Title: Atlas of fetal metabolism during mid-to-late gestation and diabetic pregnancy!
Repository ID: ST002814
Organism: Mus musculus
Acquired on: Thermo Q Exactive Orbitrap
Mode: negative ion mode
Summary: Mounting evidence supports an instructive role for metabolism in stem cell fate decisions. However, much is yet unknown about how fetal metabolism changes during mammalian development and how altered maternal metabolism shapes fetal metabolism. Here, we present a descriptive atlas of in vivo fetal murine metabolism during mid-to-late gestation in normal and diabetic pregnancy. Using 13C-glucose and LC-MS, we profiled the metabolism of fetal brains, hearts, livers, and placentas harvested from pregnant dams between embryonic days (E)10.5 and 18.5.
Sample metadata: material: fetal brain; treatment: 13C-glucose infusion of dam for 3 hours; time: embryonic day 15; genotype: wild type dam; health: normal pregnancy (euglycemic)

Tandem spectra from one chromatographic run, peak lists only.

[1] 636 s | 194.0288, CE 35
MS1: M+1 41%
96.9586 (1.00) 113.0141 (0.05) 114.0175 (0.06)

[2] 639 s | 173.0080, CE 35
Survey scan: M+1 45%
85.0281 (1.00) 86.0315 (0.15) 111.0074 (0.17) 129.0179 (0.12) 154.9463 (0.08)

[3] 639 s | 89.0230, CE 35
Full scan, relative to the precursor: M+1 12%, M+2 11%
59.0125 (0.17) 74.9894 (1.00) 75.9607 (0.18) 82.0412 (0.09)

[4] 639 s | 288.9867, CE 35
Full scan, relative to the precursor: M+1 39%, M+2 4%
85.0283 (0.08) 87.0074 (0.17) 96.9587 (1.00) 111.0075 (0.55) 129.0182 (0.05) 173.0081 (0.05) 191.0187 (0.36)

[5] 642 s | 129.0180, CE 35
58.9925 (0.49) 68.9943 (0.54) 85.0281 (1.00) 86.0314 (0.24) 129.0179 (0.08)

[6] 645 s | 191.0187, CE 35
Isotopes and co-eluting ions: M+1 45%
85.0281 (0.31) 86.0313 (0.05) 87.0073 (0.49) 88.0107 (0.06) 111.0074 (1.00) 112.0107 (0.22) 129.0178 (0.07) 191.0186 (0.06)

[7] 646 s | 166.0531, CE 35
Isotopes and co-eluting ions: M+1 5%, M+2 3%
68.9943 (0.14) 79.9559 (0.36) 80.9637 (0.03) 122.9663 (0.03) 166.0530 (1.00)

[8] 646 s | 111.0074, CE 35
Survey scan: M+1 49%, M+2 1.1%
67.0176 (0.27) 68.0207 (0.08) 111.0074 (1.00)

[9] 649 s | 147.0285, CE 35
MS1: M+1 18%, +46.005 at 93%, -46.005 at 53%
59.0124 (0.36) 59.9799 (0.20) 85.0280 (0.64) 87.0073 (0.73) 93.8856 (0.28) 129.0180 (0.26) 147.0288 (1.00)

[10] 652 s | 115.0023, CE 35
64.9262 (0.05) 68.9942 (0.07) 71.0125 (1.00) 71.0488 (0.12) 115.0028 (0.06)

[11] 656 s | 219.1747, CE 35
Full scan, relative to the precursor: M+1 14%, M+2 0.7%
78.9577 (0.01) 219.1747 (1.00)

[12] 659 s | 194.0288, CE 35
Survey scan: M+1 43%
59.0399 (0.04) 86.0316 (0.08) 87.0073 (0.06) 87.0348 (0.44) 88.0108 (0.43) 88.0383 (0.13) 89.0141 (0.34) 90.0175 (0.06) 96.9682 (0.13) 113.0142 (0.86) 114.0175 (1.00) 115.0210 (0.09) 131.0245 (0.07) 132.0281 (0.06) 194.0286 (0.11)
